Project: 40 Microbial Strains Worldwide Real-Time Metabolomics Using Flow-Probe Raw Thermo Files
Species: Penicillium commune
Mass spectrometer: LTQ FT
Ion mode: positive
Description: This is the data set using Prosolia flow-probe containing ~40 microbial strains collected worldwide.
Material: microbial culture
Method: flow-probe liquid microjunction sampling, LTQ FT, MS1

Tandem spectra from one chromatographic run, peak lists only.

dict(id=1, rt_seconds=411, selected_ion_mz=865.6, moz=[752.4, 837.4, 847.4, 820.4, 753.5, 821.5, 707.3, 838.5, 639.4, 848.4, 679.5, 708.4, 526.3, 640.3, 822.7, 734.4, 724.4, 594.4], y=[100, 69, 49, 38, 37, 27, 26, 25, 24, 22, 18, 12, 11, 10, 10, 8, 6, 6])

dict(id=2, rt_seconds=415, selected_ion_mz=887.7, moz=[859.6, 860.6, 869.6, 746.6, 774.5, 861.7, 870.7, 747.7, 773.6, 775.6, 843.6, 802.5, 756.6], y=[100, 53, 12, 9, 9, 6, 5, 4, 3, 3, 2, 2, 2])

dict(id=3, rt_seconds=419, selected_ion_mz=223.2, moz=[207.0, 208.9, 204.9, 208.0, 162.9, 210.0, 211.0, 206.0, 177.0, 193.1, 194.1, 195.1, 164.9, 204.0, 161.0, 179.0, 166.0, 151.0], y=[100, 59, 38, 19, 9, 8, 8, 7, 6, 5, 5, 4, 3, 3, 3, 3, 2, 2])

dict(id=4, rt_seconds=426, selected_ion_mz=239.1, moz=[221.1, 133.0, 222.1, 220.1, 183.1, 203.1, 95.0, 197.0, 182.0, 165.0, 223.1, 193.1, 123.0, 109.0, 82.9, 195.0, 110.9, 210.1], y=[100, 25, 24, 24, 17, 12, 10, 10, 8, 8, 7, 6, 6, 5, 4, 4, 4, 4])

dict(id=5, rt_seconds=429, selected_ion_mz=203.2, moz=[156.9, 184.9, 129.0, 161.0, 175.0, 147.0, 186.0, 110.9, 133.0, 184.0, 134.9, 159.0, 121.0, 145.1, 160.0, 175.9, 119.0, 130.9], y=[100, 34, 30, 29, 14, 12, 10, 8, 6, 5, 4, 4, 3, 3, 3, 2, 2, 2])

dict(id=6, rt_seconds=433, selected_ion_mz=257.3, moz=[239.0, 240.1, 103.0, 88.9, 238.1, 201.2, 187.2, 173.2, 145.0, 117.0, 149.1, 163.1, 159.2, 135.1, 181.1, 195.1, 177.1, 185.0], y=[100, 62, 61, 48, 39, 30, 30, 27, 22, 21, 18, 15, 15, 14, 13, 13, 13, 12])

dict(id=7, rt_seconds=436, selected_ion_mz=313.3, moz=[295.1, 257.2, 296.2, 204.8, 294.1, 239.1, 108.9, 162.0, 123.0, 267.2, 95.0, 266.1, 284.7, 129.0, 283.9, 243.1, 178.0, 200.1], y=[100, 44, 43, 24, 22, 21, 20, 19, 17, 15, 14, 13, 10, 9, 6, 6, 5, 5])

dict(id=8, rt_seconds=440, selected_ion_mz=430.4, moz=[341.0, 358.6, 311.3, 342.0, 359.7, 342.9, 360.7, 411.3, 312.4, 413.2, 412.2, 317.2, 393.4, 385.0, 369.1, 383.0], y=[100, 78, 41, 33, 23, 22, 12, 8, 8, 4, 4, 2, 2, 1, 1, 1])

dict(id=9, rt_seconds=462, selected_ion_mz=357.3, moz=[268.0, 285.8, 268.9, 286.9, 340.3, 267.0, 284.9, 270.0, 287.8, 339.2, 338.2, 341.1, 271.1, 342.1, 314.4], y=[100, 90, 67, 61, 55, 45, 40, 14, 10, 6, 5, 5, 4, 2, 2])

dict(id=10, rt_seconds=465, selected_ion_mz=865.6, moz=[752.3, 837.5, 753.4, 820.4, 847.5, 821.6, 838.6, 707.4, 639.4, 848.6, 679.4, 708.4, 526.3, 734.6, 640.4, 594.4, 453.2, 846.6], y=[100, 60, 46, 43, 42, 34, 27, 24, 22, 16, 11, 10, 8, 6, 6, 5, 5, 5])

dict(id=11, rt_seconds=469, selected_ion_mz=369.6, moz=[281.0, 324.3, 298.8, 351.1, 327.1, 352.3, 282.1, 323.3, 325.3, 299.8, 149.0, 243.1, 147.0, 328.1, 341.0, 353.1, 241.1, 301.2], y=[100, 96, 75, 59, 46, 34, 20, 19, 16, 16, 13, 8, 7, 7, 6, 4, 3, 3])

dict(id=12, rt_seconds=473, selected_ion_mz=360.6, moz=[341.4, 342.3, 343.2, 245.0, 315.0, 325.0, 344.1, 289.0, 293.0, 324.3, 337.8, 271.0, 350.8, 270.0, 332.4, 287.9, 272.0, 351.7], y=[100, 69, 43, 14, 14, 14, 7, 7, 6, 6, 5, 5, 5, 4, 4, 3, 3, 3])
